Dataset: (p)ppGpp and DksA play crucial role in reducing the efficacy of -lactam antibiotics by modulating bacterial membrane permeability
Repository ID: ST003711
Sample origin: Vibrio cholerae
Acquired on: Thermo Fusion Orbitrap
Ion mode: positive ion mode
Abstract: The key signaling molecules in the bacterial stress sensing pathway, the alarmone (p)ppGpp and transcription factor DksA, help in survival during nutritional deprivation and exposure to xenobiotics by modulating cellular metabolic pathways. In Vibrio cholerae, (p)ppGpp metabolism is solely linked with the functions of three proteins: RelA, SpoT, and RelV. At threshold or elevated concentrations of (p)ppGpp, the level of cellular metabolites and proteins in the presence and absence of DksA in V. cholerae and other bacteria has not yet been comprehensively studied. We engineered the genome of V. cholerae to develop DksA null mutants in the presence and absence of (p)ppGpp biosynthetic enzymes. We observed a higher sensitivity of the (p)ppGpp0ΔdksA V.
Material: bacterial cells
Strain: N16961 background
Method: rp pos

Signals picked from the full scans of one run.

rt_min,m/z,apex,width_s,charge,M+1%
3.88,314.1458,2.5e4,7,-,-
3.88,219.1339,2.3e4,5,-,-
3.88,337.0629,1.4e4,7,-,-
3.88,430.0886,9.2e3,21,-,-
3.91,260.1605,1.7e4,12,-,-
3.91,356.1566,1.5e4,7,-,-
3.91,402.1622,1.3e4,7,-,-
3.94,526.6410,3.9e4,16,2,34
3.94,290.1710,3.5e4,7,-,-
3.94,469.0973,1.1e4,11,-,-
3.94,358.9842,9.1e3,7,-,-
3.94,180.1020,7.1e3,25,-,-
3.97,175.9853,6.5e3,23,-,-
4.00,387.1221,1.7e4,9,-,-
4.00,115.0389,7.5e3,16,-,-
4.00,224.0778,7.4e3,21,-,-
4.00,328.1503,6.3e3,12,-,-
4.00,361.1719,6.0e3,11,-,-
4.00,467.0545,5.5e3,9,-,-
4.00,154.9557,4.9e3,11,-,-
4.00,193.1210,4.5e3,28,-,-
4.00,680.1100,4.3e3,9,-,-
4.03,376.1013,4.4e4,5,-,-
4.03,279.0934,2.6e4,523,-,-
4.03,276.1191,2.0e4,14,-,-
4.03,198.0373,8.8e3,18,-,-
4.03,459.5719,7.6e3,12,-,-
4.03,241.9540,7.1e3,35,-,-
4.03,227.1643,6.8e3,23,-,-
4.03,467.5578,6.3e3,9,-,-
4.03,933.1009,5.6e3,11,-,-
4.03,151.9746,3.8e3,12,-,-
4.06,162.9914,4.0e4,66,-,-
4.06,902.1719,3.4e4,14,1,43
4.06,605.6755,1.9e4,14,-,-
4.06,476.1877,1.7e4,12,-,-
4.06,924.1538,1.2e4,14,-,-
4.06,174.1278,5.1e3,7,-,-
4.06,165.1639,4.2e3,7,-,-
4.09,173.0785,2.5e4,9,-,-
4.09,141.0910,1.6e4,43,-,-
4.09,151.0965,1.4e4,34,-,-
4.09,193.0287,8.7e3,20,-,-
4.09,150.0059,7.1e3,87,-,-
4.09,239.2370,5.7e3,18,-,-
4.12,120.9808,1.3e4,12,-,-
4.12,468.1021,8.6e3,103,-,-
4.12,115.0388,7.3e3,46,-,-
4.12,100.1122,7.1e3,44,-,-
4.12,237.1845,6.2e3,50,-,-
4.12,197.1159,5.5e3,21,-,-
4.12,394.3471,5.3e3,14,-,-
4.12,163.1482,5.3e3,23,-,-
4.12,243.1956,5.3e3,32,-,-
4.12,81.0530,5.2e3,9,-,-
4.12,461.1880,4.6e3,11,-,-
4.12,255.1955,4.5e3,18,-,-
4.15,737.3202,4.1e4,5,-,-
4.15,480.1284,3.6e4,12,-,-
4.15,195.1232,3.1e4,9,-,-
4.15,189.1234,2.1e4,12,-,-
4.15,139.0182,2.0e4,406,-,-
4.15,127.0503,1.2e4,7,-,-
4.15,205.1224,6.0e3,23,-,-
4.15,616.6665,5.3e3,11,-,-
4.18,223.2057,1.5e4,511,-,-
4.18,606.1769,1.4e4,11,-,-
4.18,205.0819,1.0e4,25,-,-
4.18,307.1905,8.3e3,82,-,-
4.18,299.1264,7.9e3,25,-,-
4.18,302.1719,7.9e3,20,-,-
4.18,378.1022,6.8e3,16,-,-
4.18,155.0703,5.9e3,39,-,-
4.18,455.4072,5.6e3,18,-,-
4.18,187.0965,5.5e3,28,-,-
4.18,332.2796,4.9e3,18,-,-
4.18,131.9505,4.7e3,20,-,-
4.21,464.0816,2.8e4,9,-,-
4.21,177.1638,1.3e4,520,-,-
4.21,179.1062,4.8e3,14,-,-
4.21,250.2014,4.4e3,9,-,-
4.24,227.0639,1.3e4,16,-,-
4.24,147.0139,1.2e4,131,-,-
4.24,152.9692,6.0e3,60,-,-
4.24,168.0080,5.7e3,21,-,-
4.24,136.1050,5.5e3,25,-,-
4.24,207.1592,5.1e3,16,-,-
4.24,242.2196,4.9e3,16,-,-
4.24,357.0672,4.7e3,18,-,-
4.27,293.1748,1.2e4,252,-,-
4.27,222.1125,7.4e3,25,-,-
4.27,229.1799,6.5e3,25,-,-
4.27,269.0746,6.2e3,9,-,-
4.27,165.1387,6.1e3,21,-,-
4.30,375.2239,2.6e4,9,-,-
4.30,793.2736,1.3e4,9,-,-
4.30,375.1877,1.1e4,20,-,-
4.30,183.1015,1.0e4,30,-,-
4.30,146.0812,6.0e3,30,-,-
4.30,208.1777,5.8e3,14,-,-
